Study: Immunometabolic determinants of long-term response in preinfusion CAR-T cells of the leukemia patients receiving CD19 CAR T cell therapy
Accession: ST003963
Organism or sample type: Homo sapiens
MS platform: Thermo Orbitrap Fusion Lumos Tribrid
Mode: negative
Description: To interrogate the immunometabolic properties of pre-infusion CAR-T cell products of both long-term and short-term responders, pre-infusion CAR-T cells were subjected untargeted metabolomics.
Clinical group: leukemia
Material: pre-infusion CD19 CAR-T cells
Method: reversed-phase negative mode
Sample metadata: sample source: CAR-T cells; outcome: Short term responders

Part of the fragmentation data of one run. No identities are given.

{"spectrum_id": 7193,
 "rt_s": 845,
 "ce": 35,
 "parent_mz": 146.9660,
 "peaks": [[118.9658, 34], [102.9484, 220], [100.9327, 38], [68.9954, 21], [61.9880, 1000], [59.0134, 45], [58.9586, 295], [56.9429, 93]]}

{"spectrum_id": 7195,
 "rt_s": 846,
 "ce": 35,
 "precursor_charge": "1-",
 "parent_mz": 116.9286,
 "peaks": [[116.9280, 880], [99.9254, 1000], [73.0292, 138], [59.0135, 26]]}

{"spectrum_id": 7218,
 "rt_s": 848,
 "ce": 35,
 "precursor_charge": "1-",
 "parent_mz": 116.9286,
 "peaks": [[116.9280, 843], [99.9254, 1000], [73.0291, 130], [59.0135, 23]]}

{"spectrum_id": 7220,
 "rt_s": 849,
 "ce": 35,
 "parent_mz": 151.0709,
 "peaks": [[151.0703, 302], [133.0598, 33], [123.0444, 22], [109.0404, 43], [107.0498, 36], [106.0771, 896], [88.0666, 1000], [86.0510, 310], [81.0678, 23], [81.0455, 34]]}

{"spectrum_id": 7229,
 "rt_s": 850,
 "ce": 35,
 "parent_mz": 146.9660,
 "peaks": [[118.9659, 21], [102.9484, 225], [100.9327, 21], [61.9880, 1000], [59.0134, 34], [58.9586, 252], [56.9430, 91]]}

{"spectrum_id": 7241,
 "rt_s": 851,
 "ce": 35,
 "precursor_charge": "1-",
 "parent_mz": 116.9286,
 "peaks": [[116.9280, 854], [99.9253, 1000], [73.0291, 140], [59.0135, 28]]}

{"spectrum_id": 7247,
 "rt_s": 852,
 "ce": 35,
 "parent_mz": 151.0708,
 "peaks": [[151.0702, 394], [133.0597, 40], [123.0561, 43], [123.0449, 36], [109.0402, 41], [107.0499, 50], [106.0771, 923], [88.0665, 1000], [86.0509, 363], [82.0295, 31]]}

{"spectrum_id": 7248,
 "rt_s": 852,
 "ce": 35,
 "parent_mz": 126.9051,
 "peaks": [[126.9045, 1000], [83.0498, 36], [83.0132, 30], [77.0750, 26]]}

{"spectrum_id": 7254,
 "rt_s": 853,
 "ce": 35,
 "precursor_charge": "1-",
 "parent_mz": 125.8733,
 "peaks": [[125.8728, 1000], [82.0404, 291], [62.0309, 275], [61.0543, 283]]}

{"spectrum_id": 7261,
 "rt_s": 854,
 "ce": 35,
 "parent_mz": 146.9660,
 "peaks": [[118.9659, 31], [102.9484, 209], [100.9329, 30], [90.9711, 20], [61.9880, 1000], [59.0135, 44], [58.9586, 291], [56.9429, 90]]}

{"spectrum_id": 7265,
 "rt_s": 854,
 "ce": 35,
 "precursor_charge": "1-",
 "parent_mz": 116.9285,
 "peaks": [[116.9280, 875], [99.9253, 1000], [73.0291, 135], [59.0135, 25]]}

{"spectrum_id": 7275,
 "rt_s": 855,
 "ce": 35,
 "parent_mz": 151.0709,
 "peaks": [[151.0702, 330], [123.0562, 26], [109.0404, 52], [107.0608, 30], [107.0500, 30], [106.0772, 942], [98.1080, 26], [88.0667, 1000], [86.0510, 281], [82.0296, 42]]}

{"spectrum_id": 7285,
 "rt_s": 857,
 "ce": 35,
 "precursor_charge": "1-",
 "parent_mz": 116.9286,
 "peaks": [[116.9281, 835], [99.9254, 1000], [73.0292, 152]]}

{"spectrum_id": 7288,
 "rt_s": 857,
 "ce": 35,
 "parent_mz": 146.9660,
 "peaks": [[118.9659, 21], [102.9485, 170], [61.9880, 1000], [59.0135, 44], [58.9586, 257], [56.9430, 77]]}

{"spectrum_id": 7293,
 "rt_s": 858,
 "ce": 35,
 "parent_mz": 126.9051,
 "peaks": [[126.9045, 1000], [95.9372, 27], [92.9587, 24], [83.0499, 29], [64.9023, 30]]}

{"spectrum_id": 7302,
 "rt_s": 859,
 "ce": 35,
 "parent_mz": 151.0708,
 "peaks": [[151.0701, 368], [133.0599, 38], [123.0556, 27], [122.9516, 28], [109.0400, 49], [107.0499, 49], [106.0771, 1000], [88.0665, 999], [86.0509, 381], [82.0295, 38]]}

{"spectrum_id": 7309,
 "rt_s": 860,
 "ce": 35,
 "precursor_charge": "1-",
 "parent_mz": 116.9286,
 "peaks": [[116.9281, 889], [99.9254, 1000], [73.0291, 137], [59.0135, 28]]}

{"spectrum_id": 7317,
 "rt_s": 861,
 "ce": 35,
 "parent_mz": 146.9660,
 "peaks": [[118.9660, 31], [102.9484, 208], [100.9328, 36], [61.9880, 1000], [59.0135, 32], [58.9586, 269], [56.9430, 112]]}

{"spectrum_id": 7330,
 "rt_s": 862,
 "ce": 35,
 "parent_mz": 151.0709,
 "peaks": [[151.0701, 432], [133.0596, 50], [123.0557, 35], [122.9514, 31], [109.0403, 67], [107.0498, 30], [106.0771, 994], [88.0666, 1000], [86.0509, 341], [82.0294, 38]]}

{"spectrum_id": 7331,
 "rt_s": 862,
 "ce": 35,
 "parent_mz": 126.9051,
 "peaks": [[126.9046, 1000], [83.0498, 45], [71.0011, 28], [55.0187, 35]]}

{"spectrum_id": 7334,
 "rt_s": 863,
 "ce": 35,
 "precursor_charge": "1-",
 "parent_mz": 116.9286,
 "peaks": [[116.9280, 830], [99.9253, 1000], [73.0291, 142], [59.0135, 25]]}

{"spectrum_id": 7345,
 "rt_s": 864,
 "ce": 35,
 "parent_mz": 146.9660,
 "peaks": [[102.9483, 238], [100.9327, 21], [61.9879, 1000], [59.0134, 35], [58.9585, 246], [56.9429, 87]]}

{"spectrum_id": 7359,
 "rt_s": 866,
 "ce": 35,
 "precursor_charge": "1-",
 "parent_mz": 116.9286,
 "peaks": [[116.9280, 895], [99.9253, 1000], [73.0291, 144], [59.0134, 22]]}

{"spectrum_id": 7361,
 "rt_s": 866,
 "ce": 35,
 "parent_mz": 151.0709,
 "peaks": [[151.0703, 306], [133.0599, 30], [118.0552, 20], [109.0403, 39], [106.0772, 907], [101.1247, 20], [88.0666, 1000], [86.0510, 347], [82.0294, 35], [81.0454, 37]]}

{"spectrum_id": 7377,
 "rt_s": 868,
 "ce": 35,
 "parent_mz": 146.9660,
 "peaks": [[118.9657, 39], [102.9483, 206], [100.9327, 29], [61.9880, 1000], [59.0135, 28], [58.9586, 265], [56.9429, 91]]}

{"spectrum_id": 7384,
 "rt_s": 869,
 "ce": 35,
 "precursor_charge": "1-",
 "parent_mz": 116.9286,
 "peaks": [[116.9280, 926], [99.9253, 1000], [73.0291, 145], [59.0135, 27]]}

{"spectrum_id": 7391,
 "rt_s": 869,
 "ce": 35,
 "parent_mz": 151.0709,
 "peaks": [[151.0703, 343], [123.0562, 23], [109.0404, 32], [107.0497, 26], [106.0772, 874], [102.8879, 23], [94.0919, 22], [92.0264, 24], [88.0666, 1000], [86.0510, 395]]}

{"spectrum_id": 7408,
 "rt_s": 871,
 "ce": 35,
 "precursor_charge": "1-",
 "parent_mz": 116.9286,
 "peaks": [[116.9280, 874], [99.9253, 1000], [73.0291, 144], [59.0135, 23]]}

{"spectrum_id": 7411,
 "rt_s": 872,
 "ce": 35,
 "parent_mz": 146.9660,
 "peaks": [[118.9661, 33], [102.9485, 230], [100.9330, 25], [61.9881, 1000], [59.0135, 48], [58.9587, 280], [56.9430, 90]]}

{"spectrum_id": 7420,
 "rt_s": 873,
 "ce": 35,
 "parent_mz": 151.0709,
 "peaks": [[151.0702, 309], [133.0597, 41], [123.0559, 29], [109.0401, 23], [107.0497, 29], [106.0771, 835], [88.0666, 1000], [86.0509, 321], [82.0294, 31]]}

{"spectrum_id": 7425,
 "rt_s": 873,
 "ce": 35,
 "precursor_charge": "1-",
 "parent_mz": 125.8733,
 "peaks": [[125.8727, 1000], [108.9118, 302], [106.9747, 281], [95.1063, 344]]}

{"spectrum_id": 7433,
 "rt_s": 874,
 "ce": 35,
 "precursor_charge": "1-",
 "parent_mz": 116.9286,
 "peaks": [[116.9281, 834], [99.9254, 1000], [73.0292, 135], [59.0135, 22]]}

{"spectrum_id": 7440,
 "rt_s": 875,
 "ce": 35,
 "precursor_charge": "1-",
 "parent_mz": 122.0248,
 "peaks": [[122.0244, 684], [94.0295, 1000], [72.0623, 34], [66.0346, 225], [61.9881, 36]]}

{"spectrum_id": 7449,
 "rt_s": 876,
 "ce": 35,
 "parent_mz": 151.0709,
 "peaks": [[151.0702, 322], [133.0598, 35], [123.0558, 37], [123.0445, 34], [109.0403, 35], [106.0771, 1000], [88.0665, 968], [86.0509, 339], [73.9272, 20]]}

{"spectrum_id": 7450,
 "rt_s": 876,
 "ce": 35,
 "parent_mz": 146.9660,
 "peaks": [[118.9658, 22], [102.9483, 196], [100.9328, 33], [61.9880, 1000], [59.0135, 37], [58.9586, 262], [56.9429, 97]]}

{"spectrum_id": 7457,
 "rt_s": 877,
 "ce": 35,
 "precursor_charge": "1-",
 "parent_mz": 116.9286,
 "peaks": [[116.9282, 815], [99.9254, 1000], [73.0292, 132], [59.0135, 27]]}

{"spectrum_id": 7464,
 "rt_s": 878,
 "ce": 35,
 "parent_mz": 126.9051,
 "peaks": [[126.9046, 1000], [92.8725, 27], [83.0499, 32], [80.0923, 24], [53.9164, 22]]}

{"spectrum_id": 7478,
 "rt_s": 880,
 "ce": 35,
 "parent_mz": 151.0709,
 "peaks": [[151.0702, 411], [133.0597, 40], [122.9513, 37], [109.0406, 25], [107.0498, 45], [106.0771, 1000], [88.9878, 34], [88.0666, 971], [86.0510, 352], [82.0295, 26]]}

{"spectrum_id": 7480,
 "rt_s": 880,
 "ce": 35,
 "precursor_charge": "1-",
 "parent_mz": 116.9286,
 "peaks": [[116.9281, 831], [99.9255, 1000], [73.0292, 141], [59.0135, 30]]}

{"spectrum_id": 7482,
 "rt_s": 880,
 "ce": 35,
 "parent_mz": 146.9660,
 "peaks": [[118.9657, 21], [102.9483, 229], [100.9327, 31], [61.9880, 1000], [59.0135, 40], [58.9586, 274], [56.9429, 90]]}

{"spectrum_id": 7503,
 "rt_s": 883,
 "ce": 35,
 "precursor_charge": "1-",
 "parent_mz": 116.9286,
 "peaks": [[116.9280, 854], [99.9253, 1000], [73.0291, 156], [59.0135, 26]]}

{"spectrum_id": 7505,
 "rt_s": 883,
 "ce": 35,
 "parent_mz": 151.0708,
 "peaks": [[151.0704, 302], [133.0600, 28], [109.0406, 32], [107.0499, 37], [106.0772, 866], [88.9879, 29], [88.0667, 1000], [86.0510, 317], [82.0295, 24], [54.0834, 24]]}

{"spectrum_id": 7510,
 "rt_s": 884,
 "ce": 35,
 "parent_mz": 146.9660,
 "peaks": [[118.9657, 32], [102.9484, 214], [61.9880, 1000], [59.0135, 43], [58.9586, 300], [56.9430, 93]]}

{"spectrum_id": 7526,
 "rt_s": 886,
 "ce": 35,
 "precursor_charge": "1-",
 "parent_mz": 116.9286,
 "peaks": [[116.9281, 830], [99.9254, 1000], [73.0292, 152], [59.0135, 35]]}

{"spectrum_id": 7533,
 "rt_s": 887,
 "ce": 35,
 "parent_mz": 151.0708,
 "peaks": [[151.0704, 399], [130.9944, 24], [123.0562, 46], [109.0405, 50], [106.0773, 1000], [88.0667, 991], [86.0510, 386], [82.0293, 35], [76.8817, 25], [63.9622, 24]]}

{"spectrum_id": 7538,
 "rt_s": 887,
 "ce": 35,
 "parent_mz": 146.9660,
 "peaks": [[118.9660, 24], [102.9484, 194], [100.9329, 31], [61.9880, 1000], [59.0134, 32], [58.9586, 290], [56.9429, 94]]}

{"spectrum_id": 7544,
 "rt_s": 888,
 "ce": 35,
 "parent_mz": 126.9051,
 "peaks": [[126.9047, 1000], [105.1424, 30], [83.0500, 62], [82.9455, 29], [68.9147, 24], [55.0186, 25]]}

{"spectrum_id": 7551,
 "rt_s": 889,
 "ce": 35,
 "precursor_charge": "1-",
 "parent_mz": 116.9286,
 "peaks": [[116.9280, 851], [99.9253, 1000], [73.0291, 154], [59.0135, 23]]}

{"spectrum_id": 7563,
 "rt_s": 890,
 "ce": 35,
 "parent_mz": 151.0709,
 "peaks": [[151.0702, 361], [133.0593, 39], [123.0560, 26], [123.0443, 26], [107.0498, 33], [106.0771, 1000], [88.0666, 971], [86.0509, 362], [82.0295, 38]]}

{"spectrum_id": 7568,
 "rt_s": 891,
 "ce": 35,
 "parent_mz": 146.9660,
 "peaks": [[102.9484, 227], [100.9329, 28], [61.9880, 1000], [59.0135, 44], [58.9586, 268], [56.9429, 101]]}

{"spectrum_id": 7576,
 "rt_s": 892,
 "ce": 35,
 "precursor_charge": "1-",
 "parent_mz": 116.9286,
 "peaks": [[116.9281, 816], [99.9254, 1000], [73.0292, 133], [59.0135, 20]]}

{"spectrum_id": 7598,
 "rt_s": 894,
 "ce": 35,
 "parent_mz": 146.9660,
 "peaks": [[118.9661, 34], [102.9484, 230], [100.9329, 27], [90.9712, 22], [61.9880, 1000], [59.0136, 34], [58.9586, 281], [56.9430, 89]]}

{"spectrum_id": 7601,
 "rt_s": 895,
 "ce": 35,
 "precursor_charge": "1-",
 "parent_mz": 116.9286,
 "peaks": [[89.6461, 502], [81.6183, 488], [74.3260, 440], [64.4508, 451], [61.4239, 424], [54.9610, 456], [50.7147, 1000], [50.6808, 418]]}

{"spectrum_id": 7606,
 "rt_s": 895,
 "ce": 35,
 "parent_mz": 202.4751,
 "peaks": [[191.0352, 296], [178.2906, 1000], [159.8611, 345], [158.2931, 319], [149.6960, 286], [143.9170, 292], [120.5906, 306], [74.6047, 305], [59.4735, 298], [54.6882, 281]]}

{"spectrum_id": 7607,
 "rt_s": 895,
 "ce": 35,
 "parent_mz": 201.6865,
 "peaks": [[187.0026, 862], [126.9933, 1000], [113.1339, 818], [63.0609, 892]]}

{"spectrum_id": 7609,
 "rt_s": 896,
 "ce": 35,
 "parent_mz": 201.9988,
 "peaks": [[196.9812, 350], [178.2935, 1000], [81.2127, 368], [75.8598, 306], [73.3129, 312]]}

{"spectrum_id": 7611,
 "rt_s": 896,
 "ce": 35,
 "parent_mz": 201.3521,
 "peaks": [[182.7340, 335], [178.2972, 461], [178.2892, 1000], [91.2771, 369], [90.8278, 347], [56.4018, 336], [55.3166, 321], [52.3363, 339]]}

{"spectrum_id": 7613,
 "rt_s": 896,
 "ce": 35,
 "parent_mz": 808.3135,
 "peaks": [[675.3120, 956], [628.7405, 899], [628.6737, 828], [466.7675, 953], [465.2433, 992], [446.8567, 820], [438.6941, 895], [246.2606, 1000], [149.9018, 815], [128.8245, 723]]}

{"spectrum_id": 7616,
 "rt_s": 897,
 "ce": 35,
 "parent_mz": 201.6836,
 "peaks": [[190.6501, 428], [190.2419, 491], [178.2969, 849], [178.2888, 1000], [167.2428, 504], [83.5119, 522], [72.7404, 422], [71.9943, 444], [62.3277, 416], [55.1571, 446]]}

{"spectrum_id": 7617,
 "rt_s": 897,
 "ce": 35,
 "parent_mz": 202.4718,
 "peaks": [[178.2937, 379], [149.6451, 337], [149.6388, 591], [149.6319, 763], [149.6248, 1000], [149.6181, 624], [149.6115, 402], [105.2409, 189], [59.1350, 192], [55.2323, 200]]}

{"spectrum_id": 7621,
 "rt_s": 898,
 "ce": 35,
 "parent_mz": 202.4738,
 "peaks": [[192.0023, 533], [182.8165, 461], [178.2898, 1000], [95.6591, 465], [85.6497, 469], [83.2474, 442], [67.7151, 433], [62.4723, 485], [62.2563, 493], [53.4240, 437]]}

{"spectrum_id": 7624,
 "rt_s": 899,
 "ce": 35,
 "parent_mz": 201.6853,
 "peaks": [[178.2938, 1000], [113.2681, 271], [102.1223, 266], [96.0898, 226], [91.7734, 251], [91.6897, 280], [77.0282, 269]]}

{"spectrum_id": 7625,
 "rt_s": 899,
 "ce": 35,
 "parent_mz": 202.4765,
 "peaks": [[78.9852, 842], [62.9372, 1000], [61.0188, 858], [53.9398, 814]]}

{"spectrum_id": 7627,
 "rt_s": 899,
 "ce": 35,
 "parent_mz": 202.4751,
 "peaks": [[178.2995, 306], [178.2894, 1000], [174.6597, 105], [97.6379, 96], [97.3117, 80], [95.4620, 78], [78.6078, 86], [65.3477, 87], [61.5446, 82], [52.4383, 88]]}

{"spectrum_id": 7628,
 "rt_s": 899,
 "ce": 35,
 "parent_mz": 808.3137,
 "peaks": [[545.5049, 824], [532.6025, 875], [516.8672, 878], [490.4425, 821], [419.3968, 1000], [324.8409, 828], [323.1216, 802], [254.9792, 726], [254.7125, 820], [169.0687, 750]]}

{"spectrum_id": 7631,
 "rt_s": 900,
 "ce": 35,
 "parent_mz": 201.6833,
 "peaks": [[178.2909, 1000], [163.9872, 237], [119.2573, 262], [99.9232, 247], [97.1662, 281], [65.3124, 248], [62.2217, 236], [61.3146, 274], [60.5776, 246], [55.4689, 229]]}

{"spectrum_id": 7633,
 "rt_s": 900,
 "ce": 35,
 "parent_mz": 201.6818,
 "peaks": [[121.9331, 962], [100.1187, 899], [89.8968, 873], [87.9244, 1000], [77.0616, 876], [74.0185, 902], [71.0734, 917], [61.9513, 928]]}
